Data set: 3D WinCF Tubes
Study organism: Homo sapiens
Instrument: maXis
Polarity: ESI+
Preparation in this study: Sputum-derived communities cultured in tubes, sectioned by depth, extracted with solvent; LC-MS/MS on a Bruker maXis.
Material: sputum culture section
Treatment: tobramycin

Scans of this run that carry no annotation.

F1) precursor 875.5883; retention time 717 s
high (>30%): 872.6209; 873.6299; 875.5895
mid (10-30%): 324.1131; 326.1244; 420.2047; 871.6111
low (<10%): 125.0812; 181.0409; 219.1794; 221.1113; 279.1200; 305.1016; 306.1090; 323.1061; 379.1743; 380.1787; 398.1943; 749.4915; 812.6060; 815.5585; 816.6020

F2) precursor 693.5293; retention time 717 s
high (>30%): 623.3936; 693.5314
mid (10-30%): 111.1100; 177.9913; 184.0679; 207.2049; 226.9548; 237.1316; 267.0907; 322.9873; 351.9123; 389.3625; 412.2730; 455.2074; 480.3151; 480.3805; 511.2709; 545.1300; 567.3293; 624.3829; 633.0212; 691.4979

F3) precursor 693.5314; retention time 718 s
high (>30%): 567.3282; 693.5312
mid (10-30%): 123.1148; 511.2685; 623.3923; 691.4825
low (<10%): 101.0655; 121.0764; 134.9822; 135.1105; 176.0634; 203.0712; 252.9658; 286.0508; 360.2173; 400.1369; 423.9739; 568.3325; 646.8858; 654.6595; 689.1120; 690.5062

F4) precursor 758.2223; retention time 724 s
high (>30%): 149.0412; 150.0444; 239.0936; 281.0486; 283.0506; 299.0630; 355.0681; 356.0789; 359.0324; 429.0889; 503.0996
mid (10-30%): 104.1037; 184.0708; 221.0810; 300.0558; 326.9759; 344.9745; 361.0262; 415.0255; 504.1099; 505.1044; 758.2197

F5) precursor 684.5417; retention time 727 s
high (>30%): 221.0441; 239.0533
mid (10-30%): 87.0395; 149.0570; 183.0629; 193.9933; 195.0621; 216.9257; 222.0500; 238.7379; 240.0558; 241.0587; 253.1107; 257.0674; 258.0688; 264.2745; 313.1284; 351.1863; 425.2434; 462.3064; 489.3261; 577.3829

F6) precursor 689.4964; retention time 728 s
high (>30%): 689.4977
mid (10-30%): 577.3697
low (<10%): 120.9862; 174.0925; 190.0320; 195.0605; 206.8925; 213.0043; 215.1188; 318.2239; 353.1258; 380.7370; 410.0571; 411.1890; 447.2238; 465.2444; 466.2514; 522.3239; 578.3734; 586.0181; 685.5728; 686.5352

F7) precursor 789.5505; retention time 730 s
high (>30%): 789.5485
mid (10-30%): 279.0855; 280.0878; 786.5864; 787.5928
low (<10%): 77.9200; 105.0692; 109.0845; 120.0894; 176.0630; 223.1524; 254.9451; 348.1891; 391.2038; 453.1717; 548.3851; 618.4283; 677.4260; 730.5304; 785.5698; 786.6506; 786.6677

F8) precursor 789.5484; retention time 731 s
high (>30%): 789.5498
mid (10-30%): 279.0851; 786.5899; 787.5856
low (<10%): 158.9613; 210.1015; 233.0271; 235.0927; 238.0685; 265.7952; 297.0938; 297.8964; 298.1031; 353.1578; 494.2849; 617.4103; 677.4156; 678.4310; 729.5269; 731.5235; 778.5637; 785.5766

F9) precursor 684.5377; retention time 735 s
high (>30%): 239.0533; 241.0686
mid (10-30%): 149.0572; 169.0455; 177.0527; 195.0619; 197.0760; 221.0427; 223.0571; 242.0724; 257.0614; 297.1322; 313.1233; 315.1372
low (<10%): 151.0665; 167.0345; 222.0482; 226.9486; 240.0650; 259.0741; 351.1763; 577.3648

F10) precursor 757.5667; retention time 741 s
high (>30%): 757.5659
mid (10-30%): 299.0571; 355.0656; 359.0273; 646.4486; 689.4933
low (<10%): 151.0368; 167.0543; 184.0663; 239.0906; 240.0861; 281.0565; 297.0930; 326.9759; 362.9282; 415.0294; 430.0804; 503.0988; 515.3896; 645.4520; 691.5101; 754.5244

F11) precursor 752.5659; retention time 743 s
high (>30%): 97.0995; 164.0044; 167.0567; 180.0570; 226.9453; 274.1426; 283.0744; 305.9921; 320.1338; 364.2478; 409.4003; 410.8696; 687.5805; 691.4907; 752.5703
mid (10-30%): 167.9778; 190.0182; 288.9406; 411.2364; 692.4818; 696.6996; 711.8658

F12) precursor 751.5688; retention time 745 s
high (>30%): 751.5691
mid (10-30%): 99.0804; 122.9776; 164.0059; 184.0665; 218.9257; 226.9570; 269.0752; 274.1432; 284.7230; 286.9747; 288.0770; 322.9326; 326.9423; 353.2213; 450.2134; 459.2421; 571.5519; 685.4661; 688.6079; 712.3820; 748.4822

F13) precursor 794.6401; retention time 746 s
high (>30%): 790.5496; 791.5562; 792.5609
mid (10-30%): 279.0849; 281.0898; 297.0963; 298.1015; 730.5248
low (<10%): 115.1139; 208.1037; 233.0922; 251.0900; 280.0842; 333.2154; 396.4100; 618.4075; 679.4449; 731.5303; 731.5422; 789.5568; 791.7106; 792.6539

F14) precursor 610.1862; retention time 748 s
high (>30%): 299.0639; 355.0707; 415.0425
mid (10-30%): 80.9443; 149.0385; 162.9919; 167.0522; 221.0822; 239.0940; 244.0128; 277.1408; 281.0538; 283.2632; 287.0107; 301.0600; 326.9702; 344.9766; 356.0730; 357.0606; 357.0832; 400.9791; 419.9940

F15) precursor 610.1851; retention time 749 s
high (>30%): 239.0921; 281.0490; 285.0089; 299.0605; 301.0592; 355.0674; 356.0687; 357.0690; 400.9836
mid (10-30%): 150.0374; 174.0454; 213.1071; 221.0793; 222.0826; 240.0991; 241.0921; 266.9968; 287.0031; 304.0237; 328.9656; 415.0412; 418.9882

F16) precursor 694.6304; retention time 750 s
high (>30%): 691.5101; 692.5160
mid (10-30%): 352.8965; 560.5023; 579.3846; 690.4985; 694.6252
low (<10%): 158.9564; 161.0510; 208.0952; 226.9479; 261.0591; 282.2765; 316.2308; 334.2469; 414.8615; 416.0811; 466.3239; 467.2559; 503.9486; 581.4006; 692.6067

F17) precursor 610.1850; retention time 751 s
high (>30%): 149.0404; 285.0083; 299.0621; 355.0704; 356.0708
mid (10-30%): 167.0518; 221.0817; 239.0937; 266.9976; 281.0505; 286.0087; 344.9748; 357.0697; 401.9901; 418.9945
low (<10%): 240.0956; 267.9960; 301.0594; 359.0342; 400.9860; 416.0374; 419.9973

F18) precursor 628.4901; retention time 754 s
high (>30%): 560.5010
mid (10-30%): 137.1231; 162.0465; 243.9412; 245.2283; 275.1680; 338.9589; 559.4982; 561.5036
low (<10%): 128.9499; 153.1581; 156.8208; 176.0654; 259.0044; 270.2310; 302.9787; 303.0099; 378.9048; 424.0009; 461.2810; 562.5108; 626.5645

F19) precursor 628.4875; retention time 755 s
high (>30%): 560.5032
mid (10-30%): 121.0958; 157.1298; 162.0467; 175.1515; 181.0782; 226.9473; 239.2328; 311.3087; 381.4207; 464.0694; 561.5052; 562.5142
low (<10%): 167.0291; 204.1116; 265.2807; 285.0121; 287.0023; 319.0939; 343.2180; 519.3127; 559.9222

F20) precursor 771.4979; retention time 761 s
high (>30%): 703.5073; 704.5146; 705.5181
mid (10-30%): 87.0373; 89.1014; 159.9651; 176.0887; 181.0496; 249.1436; 253.0707; 268.1429; 272.0272; 296.0049; 304.0064; 311.2233; 350.2158; 424.2709; 480.3357; 556.4056; 647.5744
low (<10%): 331.9604; 426.2786

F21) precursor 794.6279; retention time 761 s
high (>30%): 181.0487; 302.1362; 348.1441; 790.5591; 791.5591
mid (10-30%): 184.0723; 203.1350; 258.1445; 261.0648; 279.0834; 280.0883; 297.0923; 304.1497; 305.1530; 327.1393; 330.1350; 349.1512; 404.2021; 686.4540; 791.6772; 792.5560; 792.6227

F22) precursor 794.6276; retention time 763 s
high (>30%): 181.0468; 302.1362; 348.1429; 790.5508; 791.5576; 792.5750
mid (10-30%): 135.0402; 163.0496; 253.0616; 258.1486; 259.1560; 262.0768; 274.1437; 279.0813; 297.0955; 303.1126; 304.1509; 327.1409; 350.1463; 404.2042; 422.2219; 686.4485

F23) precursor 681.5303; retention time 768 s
high (>30%): 181.0469; 210.0791; 253.0701
mid (10-30%): 83.9168; 163.0723; 181.0853; 182.0483; 191.0707; 207.0637; 209.0784; 233.0377; 235.0575; 236.0564; 254.0690; 309.1301; 310.1308; 363.3123; 495.2704; 550.1942; 608.3924; 638.5764; 679.4911

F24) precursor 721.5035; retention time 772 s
high (>30%): 685.4333
mid (10-30%): 184.0700; 429.2335; 718.5342; 719.5529
low (<10%): 129.0847; 168.1011; 176.0586; 301.9677; 347.0193; 353.8962; 381.0340; 407.3106; 409.1702; 434.7533; 447.3353; 515.7594; 577.5179; 612.4951; 687.4005; 718.6353; 719.4772

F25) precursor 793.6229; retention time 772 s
high (>30%): 130.0921; 130.1553; 132.0986; 181.0448; 258.1461; 259.1502; 304.1555; 330.1292; 348.1419; 349.1434; 404.2020; 551.3279; 552.3311; 607.3910; 608.3982; 663.4536; 686.4523; 789.5516; 790.5582
mid (10-30%): 127.0819; 129.0972; 495.2623

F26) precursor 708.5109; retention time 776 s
high (>30%): 495.2644; 496.2652; 551.3286; 552.3282; 607.3914; 608.3926; 663.4524; 664.4550
mid (10-30%): 439.2054; 609.3906; 665.4637; 704.5217; 705.5134
low (<10%): 286.9609; 350.1555; 405.3044; 464.9203; 529.7682; 593.4015; 602.4387; 610.3946; 655.3984

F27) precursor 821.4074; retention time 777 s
high (>30%): 685.4302; 686.4327
mid (10-30%): 161.1068; 687.4391
low (<10%): 87.0392; 155.0775; 155.1145; 156.1340; 156.9873; 157.1382; 159.0898; 159.1466; 163.0946; 164.1126; 184.0683; 328.8205; 339.2034; 411.3456; 470.4185; 679.5865; 686.5782; 688.4380

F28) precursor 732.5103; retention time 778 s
high (>30%): 687.4455; 688.4473; 689.4561
mid (10-30%): 184.0737; 190.0162; 271.2648; 329.1173; 351.4159; 449.3246; 462.8709; 489.4977; 490.5009; 492.3870; 495.2635; 503.9088; 551.3239; 607.4043; 608.3727; 663.4551; 686.4388; 687.9050; 729.5319
